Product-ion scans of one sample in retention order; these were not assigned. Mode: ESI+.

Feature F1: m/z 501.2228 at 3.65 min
105.037 5
107.051 7
181.053 4
225.153 4
233.085 6
235.101 4
261.121 7
265.151 5
291.096 4
291.130 5
293.102 6
498.176 5
499.207 100
501.221 70

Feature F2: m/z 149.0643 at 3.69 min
77.041 26
78.044 1
95.052 33
96.055 2
105.038 100
106.042 9
149.064 17

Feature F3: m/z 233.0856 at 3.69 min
95.051 14
105.038 51
106.042 14
149.065 11
160.997 12
179.006 41
180.011 17
197.018 71
198.022 30
215.029 100
216.033 34
217.031 11
219.021 14
233.085 70

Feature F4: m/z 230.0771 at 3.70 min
77.041 7
95.052 9
105.037 100
106.040 8
145.021 2
149.064 70
150.068 9
160.996 9
163.033 4
179.007 18
197.018 36
198.022 2
215.029 51
216.032 3

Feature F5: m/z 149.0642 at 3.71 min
77.041 22
78.045 1
95.052 31
96.055 2
105.038 100
106.041 8
149.064 14

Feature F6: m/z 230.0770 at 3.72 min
77.041 5
95.052 9
105.037 100
106.040 8
149.064 65
150.067 6
160.996 9
163.033 5
179.007 19
181.043 3
197.018 33
198.022 2
215.029 49
216.033 3

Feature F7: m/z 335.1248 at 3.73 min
105.037 97
145.021 8
149.064 23
160.996 8
163.033 21
179.007 22
181.044 16
197.018 42
207.060 16
215.029 66
225.072 9
230.077 100
267.062 34
285.073 57

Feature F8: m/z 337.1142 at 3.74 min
105.037 100
106.040 10
149.064 18
160.996 14
163.032 22
179.006 24
181.044 17
197.018 45
207.060 13
215.028 80
225.071 9
230.077 92
267.062 35
285.072 54

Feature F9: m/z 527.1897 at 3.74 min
140.051 3
153.059 10
154.066 3
155.075 4
181.055 100
182.059 11
183.061 1
185.086 23
186.090 3
199.066 5
247.092 1
325.102 6
343.111 2
525.197 1

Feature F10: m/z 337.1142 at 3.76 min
105.036 100
149.064 19
163.032 17
179.006 24
181.044 14
197.018 36
207.058 9
215.028 75
225.071 8
230.076 86
267.062 36
285.072 43
335.189 11
337.116 46

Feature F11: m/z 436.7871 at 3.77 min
89.062 100
105.036 45
133.089 92
149.063 44
150.989 27
177.117 32
181.055 34
212.988 34
233.083 63
234.091 37
239.006 51
263.089 26
283.035 92
435.248 62

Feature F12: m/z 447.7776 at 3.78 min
89.063 37
105.035 15
133.090 39
144.084 12
149.063 22
177.118 12
196.091 12
233.084 100
234.089 48
235.092 59
277.106 12
289.110 13
425.231 14
445.248 13

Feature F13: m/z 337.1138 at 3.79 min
105.036 86
149.063 15
163.032 10
179.004 23
181.043 14
197.017 31
215.031 89
225.071 10
230.075 46
267.060 34
285.071 35
335.156 12
335.190 50
337.114 100

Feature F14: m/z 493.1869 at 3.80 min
151.043 7
227.132 7
251.167 5
257.113 5
263.088 6
267.061 4
267.128 9
283.093 22
283.160 10
285.074 7
301.104 100
302.108 17
319.115 30
320.118 4

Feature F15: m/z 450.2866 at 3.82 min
73.031 27
89.062 93
102.071 23
124.083 18
133.089 61
149.064 21
177.118 19
215.030 21
233.081 30
237.115 19
239.064 23
257.078 27
275.088 100
285.073 27

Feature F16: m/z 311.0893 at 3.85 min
92.052 21
108.047 37
127.054 4
141.057 4
154.065 10
155.073 8
156.016 41
156.081 100
157.084 7
173.063 7
218.029 8
230.086 4
245.110 12
311.089 20

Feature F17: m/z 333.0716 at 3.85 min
105.036 25
106.039 2
137.063 2
149.064 100
150.067 11
179.007 3
197.017 5
209.076 2
215.028 4
267.060 2
285.072 2
331.159 1
331.216 2
333.069 4

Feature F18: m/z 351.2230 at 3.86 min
105.036 18
149.065 10
173.053 9
191.065 21
209.075 40
215.028 13
235.099 49
236.106 13
277.113 11
307.153 10
333.211 13
349.169 15
349.208 15
351.221 100

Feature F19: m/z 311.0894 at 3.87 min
92.052 23
108.047 39
110.063 4
141.057 4
154.065 11
155.073 8
156.016 39
156.081 100
157.084 7
173.063 8
218.029 7
230.087 4
245.110 11
311.089 17

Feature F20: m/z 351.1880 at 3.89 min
105.036 14
191.069 10
209.078 22
215.027 19
235.101 94
236.105 14
251.134 19
277.112 19
293.143 10
332.231 20
333.212 48
349.172 17
349.207 20
351.188 100

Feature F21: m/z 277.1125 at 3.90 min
105.047 5
105.075 5
119.088 4
133.102 4
135.084 8
145.105 5
148.115 4
149.099 6
160.117 5
162.100 5
177.121 8
197.019 4
215.029 8
277.113 100

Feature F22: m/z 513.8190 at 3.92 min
89.063 91
109.106 16
111.077 22
133.090 100
135.124 19
144.084 44
177.117 67
193.163 19
211.174 19
221.145 16
233.084 53
303.129 20
305.144 45
511.299 19

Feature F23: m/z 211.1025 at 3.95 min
77.041 6
93.072 1
95.052 12
99.046 1
105.037 100
105.072 1
106.039 9
109.067 1
109.105 1
133.102 1
149.064 47
150.068 3

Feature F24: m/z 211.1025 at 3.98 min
77.041 6
91.057 1
93.073 1
95.051 12
105.037 100
106.040 7
149.064 45
150.067 5

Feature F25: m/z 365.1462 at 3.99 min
105.037 15
135.083 16
149.065 18
153.098 14
167.075 17
177.097 17
215.028 22
299.089 16
317.100 24
347.193 19
349.207 51
363.191 27
363.226 42
365.147 100

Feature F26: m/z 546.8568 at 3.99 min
87.047 3
89.062 10
102.070 2
124.086 3
133.090 11
144.081 2
175.102 2
177.116 8
233.086 15
234.088 3
335.191 2
337.115 100
338.119 21
545.297 3

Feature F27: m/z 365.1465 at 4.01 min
99.049 12
105.036 21
109.067 18
109.104 14
119.091 10
123.086 10
149.065 23
167.073 10
183.110 10
347.194 13
349.208 28
363.188 26
363.227 31
365.146 100

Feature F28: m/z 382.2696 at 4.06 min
95.052 1
105.038 2
122.064 2
136.079 2
179.135 4
215.134 5
262.223 7
290.220 65
291.224 12
308.231 14
309.234 4
364.256 3
379.223 1
382.271 100

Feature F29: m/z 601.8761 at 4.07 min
87.047 12
89.062 50
124.085 12
133.090 100
144.081 31
155.105 10
166.095 23
177.117 45
221.145 16
291.168 10
337.115 16
365.148 18
391.179 9
407.066 9

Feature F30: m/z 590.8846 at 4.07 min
89.062 62
102.071 15
107.053 19
124.085 14
133.090 100
134.093 15
177.118 52
221.147 14
283.178 23
307.180 34
337.113 33
349.194 17
365.146 22
589.318 17

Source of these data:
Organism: Homo sapiens
Instrument: maXis
Preparation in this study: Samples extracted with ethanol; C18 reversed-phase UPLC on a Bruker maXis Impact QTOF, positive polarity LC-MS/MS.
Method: C18 RP-UPLC maXis Impact positive mode
Clinical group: healthy late preterm infant
Material: oral cavity swab
Keywords: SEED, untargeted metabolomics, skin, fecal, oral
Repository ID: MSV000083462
